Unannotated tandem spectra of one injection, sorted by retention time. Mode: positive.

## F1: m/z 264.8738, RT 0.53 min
Mass	Relative
120.0811	100
166.0859	28
103.0542	11
100.0755	9
121.0838	8
167.0888	3
131.0485	3
149.0594	3
107.0486	2

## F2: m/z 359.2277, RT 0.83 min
Mass	Relative
246.1427	100
199.1790	93
133.0624	86
129.1036	77
185.1638	77
245.1157	63
229.1166	63
261.1412	60
175.1188	53
130.0492	51
183.1159	46
140.0696	44
132.1014	41
148.0602	37

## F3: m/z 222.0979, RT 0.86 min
Mass	Relative
120.0806	100
204.0880	55
186.0885	48
185.0813	41
108.0675	31
103.0535	27
159.0661	26
107.0600	25
161.0815	21
166.0851	10
121.0826	10
205.0893	9
220.0972	9
178.0489	9

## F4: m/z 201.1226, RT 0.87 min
Mass	Relative
100.0754	100
120.0821	40
118.0662	39
143.0724	38
177.1145	28
158.0954	24
145.0838	21
110.0716	21
132.0807	21
137.0567	20
146.0588	19
126.0903	18
93.0426	18
130.0681	18

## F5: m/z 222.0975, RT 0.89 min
Mass	Relative
120.0806	100
185.0812	62
186.0900	62
108.0682	50
204.0873	29
103.0535	25
107.0600	20
159.0673	16
161.0819	16
121.0840	13
139.0036	10
220.1325	9
220.0972	9
166.0843	8

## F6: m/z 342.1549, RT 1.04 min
Mass	Relative
136.0754	100
165.0549	50
239.1385	48
120.0806	39
130.0862	38
116.0715	32
123.0437	29
110.0716	28
166.0867	25
185.0587	24
183.1105	23
209.0899	22
129.1006	21
160.0796	21

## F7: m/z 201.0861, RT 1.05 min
Mass	Relative
100.0751	100
118.0643	33
146.0584	24
132.0810	17
156.0824	15
143.0699	15
117.0571	14
110.0703	14
155.0649	12
190.0878	11
120.0794	11
115.0533	11
144.0819	10
146.0757	10

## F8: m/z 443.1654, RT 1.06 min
Mass	Relative
200.0701	100
188.0697	90
359.1212	86
166.0851	69
244.0984	45
120.0795	36
235.1071	33
389.1327	32
136.0745	30
313.1146	29
281.1065	28
360.1266	28
96.0443	27
214.0695	26

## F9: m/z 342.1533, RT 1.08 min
Mass	Relative
136.0747	100
165.0542	80
327.1214	62
123.0446	48
182.0839	42
156.0764	38
167.0808	37
120.0798	35
115.0898	30
111.0454	29
134.0975	28
160.0764	28
183.0508	28
229.1559	28

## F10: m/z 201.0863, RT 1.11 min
Mass	Relative
100.0744	100
118.0640	23
132.0778	22
156.0791	19
128.0534	15
101.0776	15
154.0926	11
159.0933	11
143.0722	10
70.9602	10
176.0619	10
174.0874	10
149.0984	9
164.0747	9

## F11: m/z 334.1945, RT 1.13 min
Mass	Relative
130.0849	100
159.0905	76
175.1073	71
158.0599	62
120.0791	56
221.0904	54
233.1485	50
187.1086	36
130.0653	35
112.0751	35
188.0708	34
132.0420	31
132.0996	31
129.0990	31

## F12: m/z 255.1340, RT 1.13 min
Mass	Relative
134.0958	100
160.0732	42
192.0997	42
110.0706	39
158.1160	39
146.0574	37
130.0857	37
167.0841	37
102.9280	33
150.0901	32
120.0806	31
181.0993	29
253.1534	27
105.0686	26

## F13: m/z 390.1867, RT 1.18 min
Mass	Relative
230.1378	100
309.1818	76
150.0905	48
216.1230	48
231.0973	42
182.1168	32
167.0832	31
164.1061	27
198.1121	26
110.0703	24
195.0760	23
213.0865	23
339.1889	23
357.2007	22

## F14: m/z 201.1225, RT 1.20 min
Mass	Relative
100.0754	100
159.0922	21
120.0831	13
101.0783	12
103.0559	11
132.0770	9
91.0593	9
121.0747	9
128.0692	9
160.0754	9
128.1107	8
155.0787	8
171.1045	8
133.0544	8

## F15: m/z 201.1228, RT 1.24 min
Mass	Relative
100.0756	100
110.0726	17
91.0516	15
154.0654	13
101.0801	11
140.1465	10
197.1126	9
199.0809	9
184.0714	9
160.0965	9
146.0658	9
170.0779	8
108.0424	8
176.0718	8

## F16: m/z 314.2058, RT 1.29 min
Mass	Relative
215.1391	100
116.0689	50
229.1548	50
120.0826	44
110.0701	40
144.0792	37
183.1093	36
157.0728	34
130.0827	32
129.1018	30
108.0809	29
115.0527	28
169.1335	28
271.0971	26

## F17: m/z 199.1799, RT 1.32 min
Mass	Relative
100.0752	100
101.0778	20
120.0781	18
164.1025	16
152.1058	14
194.1183	14
120.0030	14
178.1108	12
177.1130	12
140.0475	10
182.0568	10
96.0576	10
110.0725	10
130.0381	10

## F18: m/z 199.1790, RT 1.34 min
Mass	Relative
100.0746	100
103.0572	26
120.0779	23
129.1058	14
183.0882	14
177.1111	13
134.0696	12
92.0596	11
97.0283	10
99.0278	9
126.0547	9
165.0614	9
105.0387	9
106.9891	9

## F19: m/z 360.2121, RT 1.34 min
Mass	Relative
144.0807	100
199.1776	60
247.1270	57
203.1013	57
181.0970	48
158.0836	47
201.1197	46
129.1020	41
152.1085	38
229.1515	35
197.1277	32
116.0697	31
215.1378	30
226.1300	30

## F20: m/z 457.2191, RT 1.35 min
Mass	Relative
144.0815	100
373.1770	100
421.1934	60
230.1351	51
201.1229	44
129.1008	44
196.0804	41
403.1880	38
229.1169	38
147.0773	38
185.0886	36
295.1666	36
143.1171	35
229.1525	35

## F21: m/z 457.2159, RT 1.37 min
Mass	Relative
144.0805	100
230.1399	56
373.1723	46
280.1201	45
150.0895	44
143.1200	42
136.0766	41
214.0823	38
175.1204	37
403.1831	35
262.1051	35
327.1683	34
201.1220	32
201.0896	30

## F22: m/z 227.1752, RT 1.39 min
Mass	Relative
180.1007	100
116.0696	58
134.0968	28
125.0457	28
141.1041	25
126.0534	23
163.0806	17
118.0708	16
157.1062	16
165.0742	14
113.0327	14
112.0879	13
130.0895	13
162.0187	11

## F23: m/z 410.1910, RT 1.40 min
Mass	Relative
136.0743	100
144.0796	54
120.0805	43
182.0841	34
201.1236	29
293.1162	24
129.1009	24
110.0707	22
176.0381	20
231.1114	20
166.0838	19
183.1113	19
297.1117	18
247.1119	18

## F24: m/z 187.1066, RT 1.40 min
Mass	Relative
144.0802	100
172.0726	33
162.0550	27
107.0720	22
145.0846	22
118.0630	22
158.0605	17
144.0459	15
143.0685	15
170.0561	14
161.1092	13
164.9057	12
172.0988	11
158.0925	11

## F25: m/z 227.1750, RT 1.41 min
Mass	Relative
180.1017	100
134.0948	51
125.0488	41
126.0556	40
116.0700	38
141.0992	24
136.0743	21
176.1060	19
106.0667	19
124.0424	15
110.0718	15
123.0452	14
118.0622	14
101.0678	13

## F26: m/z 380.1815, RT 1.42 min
Mass	Relative
120.0793	100
219.1461	33
136.0762	31
144.0799	29
102.0528	26
110.0712	25
189.0881	21
167.0806	21
166.0853	18
126.0520	18
201.1230	18
217.0817	17
162.0668	15
200.0946	15

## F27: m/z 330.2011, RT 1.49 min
Mass	Relative
229.1542	100
116.0693	80
187.1436	63
175.1174	59
130.0862	48
120.0775	44
110.0681	43
268.1883	39
136.0748	39
183.1490	37
272.1699	37
184.0405	36
144.0831	36
137.0585	31

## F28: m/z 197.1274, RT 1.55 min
Mass	Relative
100.0757	100
120.0781	17
161.1084	13
130.0640	13
139.0683	13
154.0653	12
150.0877	12
107.0468	10
134.0949	10
136.0957	9
125.0762	9
187.0851	9
166.0768	9
101.0791	8

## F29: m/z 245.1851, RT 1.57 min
Mass	Relative
156.0800	100
146.0576	54
130.0640	37
175.1204	30
132.0801	29
129.0706	28
144.0819	27
115.0529	22
229.1093	20
147.0657	19
123.0466	18
158.0545	18
143.0717	18
145.0760	18

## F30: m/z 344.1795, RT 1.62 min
Mass	Relative
245.1853	100
155.1173	98
199.1813	57
185.0897	56
183.1120	53
201.1218	45
116.0700	39
233.1478	35
136.0761	33
247.1096	32
141.1019	30
200.1378	28
230.1350	25
143.1175	23

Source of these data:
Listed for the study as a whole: Homo sapiens, Rattus norvegicus
MS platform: maXis
Preparation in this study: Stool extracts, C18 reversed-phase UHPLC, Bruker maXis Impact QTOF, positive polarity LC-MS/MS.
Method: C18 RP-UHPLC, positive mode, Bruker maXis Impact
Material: stool
Title: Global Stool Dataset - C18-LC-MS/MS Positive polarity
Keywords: Stool
